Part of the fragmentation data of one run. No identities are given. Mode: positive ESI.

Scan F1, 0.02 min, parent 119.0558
m/e:
92.0521,93.0527,119.0593
Relative intensity:
2639,607,10000

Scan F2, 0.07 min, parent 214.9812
m/e:
98.9708,114.9462,116.8443,116.9290,119.8601,130.9650,131.9754,132.9581,141.9657,142.9527,143.9454,147.9681,150.9680,151.9667,154.9769,155.9778,158.9395,163.1477,172.9845,173.9850,174.9727,195.1434
Relative intensity:
4158,3894,788,2288,773,1205,1392,10000,850,4497,912,773,2998,974,788,2164,788,773,850,1901,943,819

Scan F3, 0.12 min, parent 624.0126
m/e:
455.9888,477.9866,540.0048,622.0288
Relative intensity:
417,554,1027,10000

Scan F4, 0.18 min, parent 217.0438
m/e:
87.9544,98.9733,99.9795,100.9422,114.9440,115.9603,121.0693,132.9578,132.9902,135.9741,142.9540,143.9464,149.9616,150.9696,157.9747,158.0109,158.9319,173.9902,174.0191,174.9605,176.0271,197.0174
Relative intensity:
898,8965,918,938,1582,977,957,10000,918,1074,3066,957,1680,3242,977,1230,1133,1172,1133,1035,1016,977

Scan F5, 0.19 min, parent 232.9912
m/e:
84.9663,98.9764,102.9622,113.9632,114.9470,114.9712,130.9652,131.9478,131.9733,132.9578,141.9690,142.9573,142.9796,149.9622,150.9711,155.9710,156.9815,157.0238,172.9755,173.9562,176.9617,190.9862
Relative intensity:
1210,1726,1071,5933,1250,1151,1370,3491,5874,10000,1428,5435,1171,1508,2659,2281,1210,1052,1687,1984,1052,1131

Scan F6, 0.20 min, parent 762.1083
m/e:
112.0844,141.1135,142.1154
Relative intensity:
1449,10000,1121

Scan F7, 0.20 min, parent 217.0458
m/e:
98.9745,99.9755,111.9840,114.9430,116.9834,124.0246,131.9543,131.9711,132.9578,134.1046,136.9754,142.0355,142.9551,143.9678,150.9707,155.9775,158.0108,158.9535,158.9960,173.9577,173.9860,179.0217
Relative intensity:
10000,801,934,1202,1522,775,707,721,4138,748,681,895,2136,761,1002,1215,3298,707,1082,828,694,734

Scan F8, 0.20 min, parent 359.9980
m/e:
63.9938,92.0578,98.9724,185.0490,209.1767,212.9759,225.0081,227.0067,227.9646,228.0547,240.9869,241.9861,242.9901,243.0195,256.9606,257.9740,258.9631,258.9986,261.0277,274.9770,277.0111,293.9731
Relative intensity:
1479,1428,2474,1608,1505,1353,2142,1505,1709,1377,10000,3035,1709,1403,3240,1327,1377,9951,2908,2067,2935,1353

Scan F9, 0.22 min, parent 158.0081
m/e:
56.9779,84.1108,97.9870,98.9728,99.9815,100.0193,101.0062,116.0011,116.9851,117.9626,117.9864,142.0345,142.0606,145.0795,149.0392
Relative intensity:
505,725,945,10000,945,1604,879,901,2043,835,1033,1099,1296,835,989

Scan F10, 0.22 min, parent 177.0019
m/e:
72.9954,93.9314,95.9642,98.9739,99.9775,100.9622,101.0048,112.9880,117.0185,119.0168,119.0624,121.0277,131.0608,132.0673,132.1040,133.0704,134.9942,143.0218,145.9816,156.9790,161.0539,175.1228
Relative intensity:
494,483,670,10000,791,494,1461,483,494,483,527,505,560,1516,483,494,901,516,483,538,560,1176

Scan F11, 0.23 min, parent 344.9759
m/e:
104.9913,167.1600,180.9815,225.0082,227.0092,241.9865,242.9872,243.0215,244.7400,245.0188,246.9413,258.9987,261.0338,262.7228,262.9825,265.0045,269.0112,278.9938,280.9897,282.9653,284.9897,301.0104
Relative intensity:
10000,837,2703,3538,1722,2385,1311,1991,790,1327,822,900,3159,1058,5576,980,1027,1327,822,900,790,853

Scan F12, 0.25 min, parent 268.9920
m/e:
96.9172,104.9916,105.9978,140.9912,164.9204,169.0835,186.9529,186.9904,189.9695,203.0643,229.0077,245.0200
Relative intensity:
1037,10000,1064,1091,958,1437,1649,1410,771,1277,1197,1170

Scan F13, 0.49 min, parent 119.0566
m/e:
49.0506,52.0064,52.9140,64.0305,74.8886,74.9145,79.1061,83.0618,92.0483,93.0493,93.9817,94.0434,96.9135,102.0319,111.0980,116.9263,119.0597
Relative intensity:
89,87,87,114,94,100,89,94,1426,126,105,96,98,157,100,96,10000

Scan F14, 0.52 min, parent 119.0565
m/e:
53.0529,60.9633,73.0856,74.0083,92.0481,94.8629,96.9272,103.0210,111.8475,119.0598
Relative intensity:
358,548,306,516,3340,285,558,495,285,10000

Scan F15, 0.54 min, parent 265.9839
m/e:
98.9724,110.0366,118.0016,119.0616,128.0327,132.1772,135.0281,136.0615,137.0709,148.9354,152.0570,153.0551,158.9333,163.0209,166.9411,168.9289,176.9401,206.9796,208.9556,209.9601,218.9531,226.9673
Relative intensity:
654,939,717,1171,622,622,3860,7002,643,1318,10000,1097,970,897,801,633,770,633,1487,654,1825,1382

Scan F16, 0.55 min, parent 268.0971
m/e:
110.0370,120.0394,135.0278,136.0610,137.0608,148.9369,151.0404,152.0571,153.0581,166.9460,188.9637,193.0399,206.9768,208.9610,209.9637,268.0997
Relative intensity:
731,486,1852,10000,470,512,464,4514,571,891,406,453,683,784,459,491

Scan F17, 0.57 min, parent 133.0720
m/e:
67.9362,81.0835,91.0152,91.0399,92.0491,93.0489,93.0700,105.9889,106.0617,118.0533,119.9125,124.1057,131.0580,133.0759
Relative intensity:
105,101,97,134,1434,332,107,105,171,355,122,97,440,10000

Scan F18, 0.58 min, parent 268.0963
m/e:
107.0377,111.0140,119.0309,134.0824,135.0303,136.0616,137.0697,142.9509,148.9360,152.0562,155.0219,166.9451,168.9224,170.9948,176.9468,178.9225,188.9842,190.9476,206.9807,208.9580,218.9463,250.9704
Relative intensity:
1074,951,2869,951,1886,10000,782,1533,2147,3450,798,2346,1748,905,828,798,1442,1212,1519,2025,1381,1687

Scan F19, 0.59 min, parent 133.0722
m/e:
52.9920,58.9306,91.0492,92.0486,93.0511,96.0830,106.0683,114.1217,118.0517,119.0546,126.9238,131.0601,133.0759
Relative intensity:
135,121,124,1484,182,133,133,105,443,137,114,373,10000

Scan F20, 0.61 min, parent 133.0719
m/e:
46.0190,57.0181,61.0501,63.9651,92.0462,93.0528,105.0695,106.0830,114.9709,118.0543,127.9205,131.0533,133.0755
Relative intensity:
320,375,399,227,2612,352,367,274,391,1486,352,344,10000

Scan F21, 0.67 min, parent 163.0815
m/e:
92.0521,119.0602,145.0765,146.0807,158.9436
Relative intensity:
611,1242,10000,1320,416

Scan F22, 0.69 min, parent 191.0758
m/e:
92.0463,104.0478,104.0913,115.0883,131.0599,132.0665,133.0680,141.9539,145.0747,146.0771,148.1133,164.9960,166.1229,173.0696,174.0729,191.0784
Relative intensity:
504,606,409,551,10000,2117,433,425,3792,920,401,449,449,7593,1212,1149

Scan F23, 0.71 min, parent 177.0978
m/e:
119.0603,131.0602,132.0669,145.0752,159.0920,160.0945,177.1016
Relative intensity:
692,2681,1893,592,10000,901,1342

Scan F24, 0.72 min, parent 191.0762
m/e:
104.0480,131.0597,132.0642,145.0750,146.0795,173.0713,174.0745
Relative intensity:
692,10000,1100,3767,1073,5195,1073

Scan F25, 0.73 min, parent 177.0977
m/e:
118.0521,119.0597,131.0605,132.0673,145.0753,159.0923,160.0944
Relative intensity:
409,794,3235,2163,636,10000,706

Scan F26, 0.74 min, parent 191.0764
m/e:
79.1060,97.8947,98.9721,103.0552,104.0589,106.9657,113.9576,115.0499,119.0668,131.0612,131.9514,132.0685,132.9593,141.9635,142.9537,145.0753,146.0814,148.0572,173.0702,173.9634,174.0759,189.1100
Relative intensity:
1232,1209,1326,1047,1628,1326,1558,1047,2233,10000,1140,4163,2047,1116,1372,8467,1721,1116,7905,1140,1163,1186

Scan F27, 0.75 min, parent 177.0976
m/e:
98.9747,118.0505,119.0601,131.0602,132.0671,133.0687,145.0759,157.0738,158.0845,159.0918,160.0952
Relative intensity:
532,730,649,4578,3245,502,1317,415,430,10000,708

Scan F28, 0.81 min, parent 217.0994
m/e:
98.9734,109.1029,112.0914,114.9453,115.9527,116.9294,131.9498,131.9715,132.9566,141.1085,142.0820,142.9524,143.9559,146.9587,147.0479,149.9572,150.9662,151.9889,158.0133,158.9978,176.0276,202.0936
Relative intensity:
7411,1914,1773,2056,1985,2836,2305,1844,10000,2234,1808,6594,1773,1914,1879,1914,4395,1914,2624,2056,1950,1879

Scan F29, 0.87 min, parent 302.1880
m/e:
95.0798,98.9735,101.0202,102.0893,103.0964,112.0893,123.1172,128.1061,128.9640,129.1063,131.9540,136.0761,139.0007,149.9583,157.0792,173.0420,183.0305,188.0257,201.0502,222.9721,225.0973,241.0889
Relative intensity:
996,2622,1097,10000,1910,1057,3252,2175,1036,1158,1057,1301,1240,1057,2114,1464,1931,1342,1179,1097,1077,1057

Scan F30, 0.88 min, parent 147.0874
m/e:
119.0593,131.0604,132.0668,133.0689,147.0907
Relative intensity:
1426,5254,10000,1235,7207

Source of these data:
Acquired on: impact
Preparation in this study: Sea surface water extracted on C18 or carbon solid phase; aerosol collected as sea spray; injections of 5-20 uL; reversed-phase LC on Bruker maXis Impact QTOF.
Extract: aerosol headspace collection
Method: injection 10 uL
Material: sea spray aerosol
Data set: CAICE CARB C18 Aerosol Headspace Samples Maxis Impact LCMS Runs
